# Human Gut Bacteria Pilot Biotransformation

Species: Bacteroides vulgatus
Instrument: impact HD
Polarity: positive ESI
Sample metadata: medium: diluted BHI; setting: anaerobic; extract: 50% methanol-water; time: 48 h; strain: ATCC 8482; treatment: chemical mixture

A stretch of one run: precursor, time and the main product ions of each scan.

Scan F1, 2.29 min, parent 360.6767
84.0286 (0.16)
110.0244 (1.00)
116.0262 (0.64)
129.0615 (0.77)
166.0259 (0.20)
176.0841 (0.18)
226.0956 (0.12)
235.0967 (0.13)
244.1056 (0.14)
251.1308 (0.16)

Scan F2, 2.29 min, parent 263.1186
70.0073 (0.07)
98.9256 (0.05)
103.0064 (0.12)
116.0256 (0.24)
116.9417 (0.05)
120.0370 (1.00)
121.0398 (0.06)
134.9562 (0.03)
162.9808 (0.02)
200.9871 (0.02)

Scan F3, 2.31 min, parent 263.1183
70.0065 (0.05)
98.9264 (0.05)
103.0065 (0.11)
110.0242 (0.02)
116.0254 (0.20)
116.9414 (0.04)
120.0367 (1.00)
121.0414 (0.09)
182.9756 (0.04)
200.9887 (0.04)

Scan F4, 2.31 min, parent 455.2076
70.0079 (0.18)
83.9920 (0.06)
167.0466 (0.06)
169.1002 (0.09)
189.0580 (0.06)
195.0471 (0.06)
215.1122 (1.00)
216.1155 (0.15)
247.0902 (0.05)
286.1270 (0.05)

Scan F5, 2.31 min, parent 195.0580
70.9005 (0.09)
72.8797 (0.11)
90.8957 (0.14)
110.0248 (0.21)
122.9994 (0.23)
132.9174 (0.44)
138.0260 (1.00)
142.9145 (0.16)
150.9314 (0.36)
195.0586 (0.32)

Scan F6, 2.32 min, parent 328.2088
70.0065 (0.17)
72.0236 (0.23)
86.0437 (1.00)
116.0259 (0.73)
129.0600 (0.12)
185.1339 (0.56)
192.9326 (0.08)
210.9455 (0.13)
229.1301 (0.07)
251.9529 (0.10)

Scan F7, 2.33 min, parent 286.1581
70.0066 (0.31)
72.0224 (0.08)
83.9926 (0.10)
86.0440 (1.00)
110.0249 (0.32)
116.0264 (0.75)
129.0604 (0.19)
143.0792 (0.62)
156.0426 (0.09)
211.0903 (0.07)

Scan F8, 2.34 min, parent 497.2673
70.0075 (0.11)
127.0443 (0.35)
133.0200 (0.05)
155.0452 (0.57)
156.0485 (0.05)
213.0609 (0.16)
230.0890 (1.00)
231.0905 (0.14)
240.1475 (0.04)
268.1462 (0.04)

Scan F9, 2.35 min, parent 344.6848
70.0076 (0.36)
84.0277 (1.00)
116.0262 (0.48)
129.0615 (0.45)
163.0410 (0.32)
201.0938 (0.55)
203.0747 (0.27)
217.0926 (0.46)
231.0714 (0.25)
315.1542 (0.26)

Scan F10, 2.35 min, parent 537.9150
86.0072 (0.16)
143.0425 (0.18)
145.0235 (0.32)
171.0430 (0.55)
173.0230 (0.53)
175.0855 (0.21)
288.0657 (0.40)
331.1479 (0.27)
399.1967 (0.18)
416.2171 (1.00)

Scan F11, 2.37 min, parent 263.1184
70.0073 (0.05)
98.9284 (0.02)
103.0064 (0.12)
116.0258 (0.21)
120.0367 (1.00)
121.0406 (0.08)
200.9891 (0.02)

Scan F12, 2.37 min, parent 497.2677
70.0070 (0.07)
86.0076 (0.05)
127.0444 (0.28)
133.0195 (0.08)
155.0449 (0.53)
156.0465 (0.05)
213.0586 (0.15)
230.0890 (1.00)
231.0916 (0.12)
250.1310 (0.05)
